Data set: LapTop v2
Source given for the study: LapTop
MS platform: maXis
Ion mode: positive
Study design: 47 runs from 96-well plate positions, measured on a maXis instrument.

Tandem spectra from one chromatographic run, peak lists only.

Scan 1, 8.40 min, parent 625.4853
- large (> 25 %): 133.8688,173.1516,217.1210,225.1170,226.9609,231.2026,237.0893,297.1689,320.8863,345.2369,361.2242,379.2095,491.3692,527.1749,544.3888,545.3928,556.9136,559.2625,559.3829,561.4102,617.5228,622.4501,622.5437,622.9794,623.0945,623.4459,623.4849,623.9393

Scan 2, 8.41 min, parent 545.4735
- large (> 25 %): 261.1461
- medium (5–25 %): 250.9956,262.1508,263.1571,289.1796,543.3893
- small (≤ 5 %): 51.0329,105.0698,106.0733,117.0690,121.1040,135.1188,160.1243,163.1117,177.0911,252.8356,265.7809,268.1495,275.1566,302.1707,354.2550,361.2130,371.1903,417.3033,471.3332,480.3721,541.0033,543.4435

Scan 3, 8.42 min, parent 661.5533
- large (> 25 %): 179.0840,233.0777,236.0953,261.1467,277.1823,319.1838,347.2165,349.1571,361.2357,362.2291,375.2085,377.2263,387.2123,415.3232,505.3833,545.4188,546.4250,547.4050,564.3766,658.4616,659.4586
- medium (5–25 %): 90.9786,237.9567,279.1220,318.3374,423.2919,591.4559,643.5417

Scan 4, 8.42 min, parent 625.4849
- large (> 25 %): 173.1566,216.9296,226.9480,311.1521,311.2249,311.2989,338.1611,345.2000,463.3760,561.4037,622.4313,622.5002,622.6630,622.9409,623.4738
- medium (5–25 %): 118.8649,159.1269,195.1731,197.1310,240.2166,243.1907,257.2147,283.2505,341.3648,353.0397,353.1659,371.2269,553.3857

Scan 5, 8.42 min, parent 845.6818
- large (> 25 %): 843.5889,844.0852
- medium (5–25 %): 265.9528,267.1537,281.1760,325.1559,351.2150,433.2216,472.8800,473.2476,535.4028,541.3919,613.4136,662.6439,674.4696,687.4996,705.4748,720.5427,779.8274,813.9783,815.0035,816.1006,822.5620,839.9219,841.5756,841.6703,842.5372,842.5986

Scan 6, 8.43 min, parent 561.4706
- large (> 25 %): 149.1297,150.1295,171.0621,175.1118,177.1254,207.0553,223.1513,242.1837,268.1655,276.1369,277.1390,303.1772,305.1727,307.1775,309.2283,317.2099,321.8807,383.7106,442.1280,447.3280,469.7066,486.3446,500.9151,503.3882,521.3970,545.4243,559.2951,559.3904

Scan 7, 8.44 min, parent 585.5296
- large (> 25 %): 109.1032,119.0838,139.0674,200.0620,201.1858,267.1570,301.1275,305.1665,317.1701,318.1731,319.1928,343.2211,357.2365,380.1897,393.3528,453.3286,582.4001,582.4354,582.4868,583.4535,583.5796
- medium (5–25 %): 164.9179,173.1176,180.0965,196.1242,301.1618,316.8877,450.8129

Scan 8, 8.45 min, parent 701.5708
- large (> 25 %): 158.9695,226.9511,303.1608,317.1780,361.2081,415.2167,417.2198,418.2306,419.2383,535.3702,545.4172,697.4713,697.5623,698.5645,699.4844,699.5466
- medium (5–25 %): 219.1267,295.2283,307.1535,360.2495,377.2293,417.0673,481.3276,617.4236,639.8640,675.4581,698.4916,699.1965

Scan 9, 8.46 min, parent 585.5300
- large (> 25 %): 317.1741,583.4559
- medium (5–25 %): 124.0495,153.1018,158.9586,163.1071,184.9075,210.0964,215.1036,215.1357,226.9500,261.7243,280.2726,305.2232,306.1654,315.1487,315.7345,318.1737,333.1875,438.2434,441.2917,527.3207,529.3364,530.1968,555.6559,582.4095,582.4506,583.5007

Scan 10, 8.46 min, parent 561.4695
- large (> 25 %): 223.1286,249.1060,270.0050,277.1454,279.1536,288.2012,291.2746,294.1698,303.1493,307.1858,327.1318,334.9939,335.2815,345.1541,346.1755,363.1385,408.0239,441.4129,458.3251,489.3660,518.4131,523.3646,544.1104,558.4035,558.5330,559.3811,559.4605,559.5250

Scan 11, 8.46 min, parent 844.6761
- large (> 25 %): 161.1751,167.0929,234.1587,269.6980,302.2151,349.0748,366.1545,367.1397,430.9062,447.1804,561.4055,590.4252,602.4203,677.4404,687.5193,777.5305,780.5536,791.3297,808.0590,809.0485,832.0493,840.5751,841.0818,841.5147,841.5797,841.6006,841.9763,842.5796

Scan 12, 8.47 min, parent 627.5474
- large (> 25 %): 120.9879,180.9299,182.9765,204.1837,219.0677,233.0797,252.2664,275.1231,277.1301,345.1625,345.2100,346.2069,347.2170,349.2086,371.2318,375.2194,387.2749,429.3885,444.4219,523.4555,561.4149,563.4105,569.4702,602.4349,624.4370,624.4863,625.4537,625.9249

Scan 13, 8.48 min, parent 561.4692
- large (> 25 %): 90.9766,121.0995,138.1005,147.1209,151.1031,163.1198,181.9558,211.0746,223.9182,224.8893,249.1103,271.7527,275.1278,275.1990,277.1157,277.1686,279.1549,288.1844,290.8947,333.1658,376.1715,475.7679,477.2525,479.2616,489.3441,557.3494,558.4261,559.3896

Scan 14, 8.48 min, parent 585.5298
- large (> 25 %): 235.1396,294.9412,315.1431,317.1729,318.1848,581.9231,582.8980,583.4493
- medium (5–25 %): 107.0873,122.1038,136.8205,141.0842,165.0582,174.7908,181.1092,221.1180,227.1404,302.1495,303.2012,305.1990,307.2207,312.2532,316.1092,347.2024,408.7955,489.4057,509.4222,516.3733

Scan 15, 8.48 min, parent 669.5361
- large (> 25 %): 105.0679,125.1105,148.1526,179.1157,181.0798,195.1033,195.1450,226.9479,231.1106,265.9610,315.1637,387.2385,399.2191,415.3253,417.2242,509.3795,561.4063,599.5052,604.4525,640.4504,640.9404,666.2112,666.4838,667.0935,667.1500,667.4966,667.9346,667.9716

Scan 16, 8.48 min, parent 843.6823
- large (> 25 %): 158.9627,265.9618,365.1412,561.4105,589.3628,633.4462,693.9006,837.9969,839.5649,840.5615,840.6241,840.9444,841.2770,841.5885,841.6776
- medium (5–25 %): 217.0445,226.9521,437.1909,499.9316,508.9622,559.3558,605.3768,669.4376,676.8825,777.5455,830.7651,833.1282,839.6107

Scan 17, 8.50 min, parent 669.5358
- large (> 25 %): 197.9947,226.9543,305.1422,361.2318,415.2120,417.2198,603.5054,644.4351,666.0755,666.4817,666.5732,667.1309,667.4788,667.5104,667.5240,667.9413,667.9759
- medium (5–25 %): 158.9653,197.9751,203.1539,283.2714,389.2426,433.9712,601.5042,638.9696,651.9329,666.3645,666.5538

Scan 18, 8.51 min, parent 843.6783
- large (> 25 %): 226.9503,362.9240,503.4155,732.4684,839.6404,840.6475,841.5676
- medium (5–25 %): 249.1215,498.8971,561.4058,562.3614,585.3215,604.3167,635.8519,715.3159,777.5968,779.5833,787.4761,819.2006,819.8838,823.0241,832.7624,839.5731,840.0576,841.6829,841.7846,841.8813,842.0917

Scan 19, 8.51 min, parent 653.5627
- large (> 25 %): 109.0991,152.0410,167.0562,215.0807,215.8951,226.9535,239.1392,241.1020,252.1532,265.9752,271.1689,329.1946,343.2147,369.2085,371.2384,372.2422,401.2297,402.2291,457.3188,516.7900,588.0081,589.4573,598.4210,650.4853,650.7504,651.4553,651.5189,651.9398

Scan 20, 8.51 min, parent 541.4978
- large (> 25 %): 184.8836,226.9610,238.2544,248.2717,251.0902,259.1268,283.2740,298.2842,301.1795,301.2195,383.3138,391.1831,411.3412,454.3203,458.3601,459.3270,471.3333,472.3311,477.3402,513.4096,514.3743,524.5718,538.3902,538.4902,538.8087,539.4043,539.4361

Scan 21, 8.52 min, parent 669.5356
- large (> 25 %): 158.9629,226.9533,265.9635,303.9023,347.2212,415.2200,417.2246,603.4321,637.5141,651.7617,662.3077,663.0038,666.4827,666.5145,667.1147,667.4935,667.5487,667.9654,667.9809

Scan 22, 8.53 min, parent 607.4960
- large (> 25 %): 67.9738,150.9986,158.9656,181.0858,184.1034,192.0414,197.0784,200.9563,203.0637,203.1770,223.1283,245.0243,258.3136,265.1044,267.1777,277.2624,303.1228,303.1599,342.2920,430.9740,469.3246,477.3239,523.4531,538.3668,589.4568,604.4144,604.4583,605.4451

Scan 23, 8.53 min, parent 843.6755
- large (> 25 %): 226.9506,245.2298,250.8639,305.1480,739.5318,839.1239,839.6154,840.1141,840.5529,840.6968,841.5725,841.7149,841.9133
- medium (5–25 %): 151.1086,354.0388,365.1642,419.2360,430.9228,571.4022,670.0269,696.6613,727.4880,789.0299,814.5988,818.4854,822.2634,832.3740,841.1346

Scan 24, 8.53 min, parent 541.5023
- large (> 25 %): 149.1059,163.1053,168.9598,184.9002,200.9580,203.0013,208.1418,212.1573,235.1191,247.9120,257.0400,261.1386,267.1904,307.1522,319.2258,323.7038,338.1290,343.1902,407.1504,410.1049,421.2130,457.3314,472.3537,485.3643,499.4313,538.3945,538.9114,539.4250

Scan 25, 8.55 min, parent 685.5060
- large (> 25 %): 119.0865,130.9951,160.9437,194.0917,217.0836,235.1742,249.1222,341.2027,362.2390,375.2482,383.1747,383.2137,401.2318,402.2221,403.2466,415.1969,578.5631,617.5545,618.4378,629.5040,633.4426,647.9288,656.0386,667.4510,682.4739,682.6013,683.4687,683.5249

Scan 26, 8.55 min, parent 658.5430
- large (> 25 %): 173.1541,317.1733,401.2329,402.2347,607.3941,654.9484,655.4600
- medium (5–25 %): 111.0461,157.0522,214.1544,226.9497,243.1722,249.1254,269.2585,289.2349,301.2287,320.8611,349.1731,371.2447,375.1692,399.2209,475.3754,503.4526,583.0631,591.4380,593.4398,655.9411,656.4948

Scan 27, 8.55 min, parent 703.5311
- large (> 25 %): 669.4677,669.9707,670.4653,701.4966
- medium (5–25 %): 158.9650,226.9556,261.1452,294.9447,309.1385,317.1703,361.2416,362.9262,365.1333,404.3187,417.2276,430.9222,545.4146,547.4235,607.3754,636.4956,665.4745,670.9626,671.4713,671.9840,699.4712,699.5083,700.5201,701.9960

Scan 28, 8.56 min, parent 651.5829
- large (> 25 %): 97.0204,121.0978,158.9631,211.0929,239.1262,239.1829,252.8712,313.1857,321.2329,339.2494,357.1589,366.2162,369.2707,371.2359,399.2184,447.9608,471.3821,581.9065,605.4628,628.4321,629.1073,631.4487,631.9415,648.4495,648.4933,649.4638,649.4952
- medium (5–25 %): 573.3946

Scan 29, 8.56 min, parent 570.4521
- large (> 25 %): 123.0400,129.9898,149.1339,165.0896,193.1205,201.1584,226.9536,227.9513,231.1237,259.1407,265.9656,315.1563,316.1601,317.1686,331.2246,343.2276,409.3444,417.3318,431.3582,435.2234,459.3463,536.3665,538.7963,566.8849,567.4037,567.4274,568.7092

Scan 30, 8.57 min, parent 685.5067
- large (> 25 %): 226.9493,401.2305,402.2319,427.2456,681.7512,683.4905
- medium (5–25 %): 127.0379,146.1292,151.1060,177.1286,178.0453,270.1595,357.2560,361.2361,403.0995,403.2456,405.2903,406.8401,602.3245,620.4412,629.7499,654.9531,667.1365,667.4962,682.5123,682.5672,682.8160,683.5287

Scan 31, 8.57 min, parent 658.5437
- large (> 25 %): 115.1107,401.2302,654.9459,655.4458
- medium (5–25 %): 117.1133,173.1536,185.1313,205.0861,214.1580,223.0954,231.1894,265.9650,317.1706,375.2166,377.2402,387.2703,402.2338,403.2392,445.3838,487.3275,495.2601,543.3876,607.4009,629.1063,654.4291,655.4922,655.5820,656.4504

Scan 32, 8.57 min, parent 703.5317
- large (> 25 %): 669.4668,669.9667,701.4945
- medium (5–25 %): 226.9519,362.9275,365.1304,417.2175,430.9153,635.4666,663.4535,670.4702,670.9740,685.4548,700.4754,700.5202,702.0219
- small (≤ 5 %): 158.9633,249.1626,261.1136,261.1474,361.2339,457.3206,607.3926,659.4777,669.6339,671.4689,671.9914,700.5054

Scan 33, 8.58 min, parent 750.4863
- large (> 25 %): 709.3822,710.3820,711.3766
- medium (5–25 %): 209.1067,219.0995,249.1595,317.0433,335.0651,449.1521,487.1906,488.1924,521.2030,589.4225,618.0379,669.4495,670.4792,677.3013,682.7537,685.4393,686.4554,693.3473,693.4656,694.3390,695.3407,710.4562,712.3778,747.5432,748.5139

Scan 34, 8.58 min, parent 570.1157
- large (> 25 %): 109.1013,147.1132,158.9649,159.9711,161.1453,226.9530,288.2122,289.1920,293.7412,294.9344,299.2608,301.1696,307.1902,311.1693,313.2704,315.2009,328.0038,332.2274,367.1561,398.3982,417.3282,429.2744,486.5738,498.3648,526.8156,566.9077,567.3948,568.4491

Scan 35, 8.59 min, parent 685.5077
- large (> 25 %): 46.0212,156.0191,182.0043,215.1009,264.7735,359.2238,366.1197,373.1581,401.2279,402.2296,403.2115,403.2418,413.1860,419.2266,421.2240,429.2603,429.2770,429.2846,430.2643,443.2829,518.5812,615.5526,662.6589,682.3730,682.5475,683.3995,683.4919,683.9421

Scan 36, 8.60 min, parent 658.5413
- large (> 25 %): 401.2262,655.4496
- medium (5–25 %): 173.1543,201.1407,214.1547,226.9534,227.1466,243.1755,370.2865,371.2705,402.2309,403.2410,403.2477,405.2265,427.3722,429.2789,439.2086,487.3121,495.2610,551.3237,552.3708,589.4661,593.4293,607.3870,654.4263,654.9412,655.9525,656.4880

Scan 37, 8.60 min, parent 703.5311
- large (> 25 %): 669.4647,669.9699,670.4687,701.4945
- medium (5–25 %): 226.9512,362.9286,417.2248,663.4508
- small (≤ 5 %): 131.0198,261.1555,294.9379,365.1318,399.2075,430.9102,495.2588,498.8988,551.3309,670.9675,671.4695,699.4832,699.5487,699.9708,700.5051,701.5825

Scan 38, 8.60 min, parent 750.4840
- large (> 25 %): 709.3769,710.3834,711.3746,748.5143
- medium (5–25 %): 147.1161,191.0721,253.0853,315.0556,331.1482,388.2006,431.1204,471.1487,474.1537,488.1843,655.3182,669.4627,669.9594,670.4812,677.3297,685.4335,686.4438,693.3539,694.3510,695.3431,712.3799,713.3803,713.3887,747.5311

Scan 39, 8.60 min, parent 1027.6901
- large (> 25 %): 365.1364,366.1385
- medium (5–25 %): 367.1391,685.4318
- small (≤ 5 %): 158.9656,226.9514,362.2403,362.9250,686.4328,687.4368,1025.6940,1027.6859

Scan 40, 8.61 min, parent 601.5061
- large (> 25 %): 317.1723
- medium (5–25 %): 105.0783,107.0504,120.8787,158.9623,191.0689,197.1141,209.0717,219.0624,226.9517,235.1306,261.1555,290.8305,315.1545,315.1909,317.2210,318.1789,319.1944,320.1777,343.2408,345.1998,347.2188,396.2411,411.3610,432.9068,459.3564,532.4297,599.4294

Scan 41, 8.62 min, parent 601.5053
- large (> 25 %): 317.1723,318.1756
- medium (5–25 %): 109.1055,117.0681,119.0885,154.1004,201.1186,219.0596,226.9543,301.1144,301.1883,315.1581,316.7929,319.1860,321.1897,345.2029,397.3887,414.3924,456.8974,526.6012,532.8668,537.4578,598.4109,599.3903,599.4371,599.4700
- small (≤ 5 %): 161.1277,490.5869

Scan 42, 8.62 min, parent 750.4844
- large (> 25 %): 709.3824,710.3838,711.3809,712.3828
- medium (5–25 %): 331.1471,387.2025,487.1783,489.1811,655.3231,669.4769,669.9728,685.4334,686.4309,693.3524,694.3517,694.5371,695.3510,696.3501,709.2953,747.5387,748.5258
- small (≤ 5 %): 127.0355,181.1151,334.0916,433.1241,505.2028,521.2274,653.3162

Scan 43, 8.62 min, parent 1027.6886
- large (> 25 %): 365.1363,366.1356
- medium (5–25 %): 367.1414,685.4464,686.4379
- small (≤ 5 %): 158.9680,265.9604,1027.6927

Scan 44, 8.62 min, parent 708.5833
- large (> 25 %): 307.1903,327.0763,365.1394,383.1401,439.2026,495.2644,496.2710,551.3318,552.3361,607.3898,608.3836,663.4512,670.4590,670.9611,705.5132,705.8206,706.4870,706.5255,708.5818
- medium (5–25 %): 226.9494,231.0690,351.7636,366.1357,415.6685,449.2872,453.2323,664.4617,705.7793

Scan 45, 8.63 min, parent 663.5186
- large (> 25 %): 249.1030,327.0751,383.1374,439.2033,440.2042,441.2209,495.2657,496.2695,497.2591,551.3257,552.3331,608.4000,661.4661,663.5217
- medium (5–25 %): 128.0799,158.9640,233.0723,328.0835,333.9404,349.1503,377.2289,379.2412,384.1401,496.1611,594.4513,601.4337,607.3767,633.4332

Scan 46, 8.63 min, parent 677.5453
- large (> 25 %): 123.0354,181.0857,226.2220,229.9489,260.1576,263.0928,263.1522,267.1281,267.1642,305.1733,333.1705,337.0911,365.1262,380.2643,383.1587,393.2210,421.2266,476.4146,495.2696,501.3303,551.3372,607.3717,607.4438,640.9626,659.5568,674.4794,674.5217,675.4966

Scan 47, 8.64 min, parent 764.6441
- large (> 25 %): 109.1016,219.0631,240.0913,243.2196,261.1406,284.9947,320.1081,321.2262,335.1967,348.1895,349.2069,397.2805,421.2383,482.3090,506.3497,510.3052,538.4139,631.4444,677.4582,685.4757,689.4895,761.5482,761.6210,762.0137,762.1619,762.5151,762.5933,762.7823

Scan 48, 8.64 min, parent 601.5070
- large (> 25 %): 317.1742
- medium (5–25 %): 318.1760,319.1844,343.2335,347.2194,599.4225,599.4583
- small (≤ 5 %): 68.0707,107.0879,161.1634,167.1068,175.1469,179.0688,179.1726,197.9783,229.1270,241.1617,265.8242,291.1575,300.2845,315.1619,316.1605,320.1978,320.2433,342.2116,348.2340,471.3562,545.4390

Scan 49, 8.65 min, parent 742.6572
- large (> 25 %): 262.2556,485.2917
- medium (5–25 %): 94.0649,119.0841,135.1170,197.9731,226.9551,250.2545,261.1649,263.2569,265.9677,280.2673,291.2016,313.0812,345.2007,346.2071,403.9874,442.3232,461.2722,488.3049,544.5082,562.5172,631.4359,655.5098,685.4325,739.5225,739.5559,740.0357

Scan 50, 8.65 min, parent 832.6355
- large (> 25 %): 764.5659,765.5663,830.6066
- medium (5–25 %): 126.1163,129.9891,218.0870,226.9544,255.1502,353.0486,421.2179,458.3065,505.3210,517.2803,533.2814,581.4132,591.3374,630.4482,633.4548,660.9636,661.4516,669.9766,690.4753,690.5247,749.0214,766.5839,787.5887,829.5812,831.1071

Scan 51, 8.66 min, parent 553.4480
- large (> 25 %): 313.1827
- medium (5–25 %): 138.9579,159.1176,181.9998,263.2015,265.9636,314.1825,315.1780,316.1856,541.8199,550.4108,551.4678,551.6428
- small (≤ 5 %): 124.0901,142.9400,145.1026,147.0807,215.1778,221.1459,251.2550,296.3413,309.9821,317.1654,385.2917,409.3006,426.2732,485.3739,551.3694
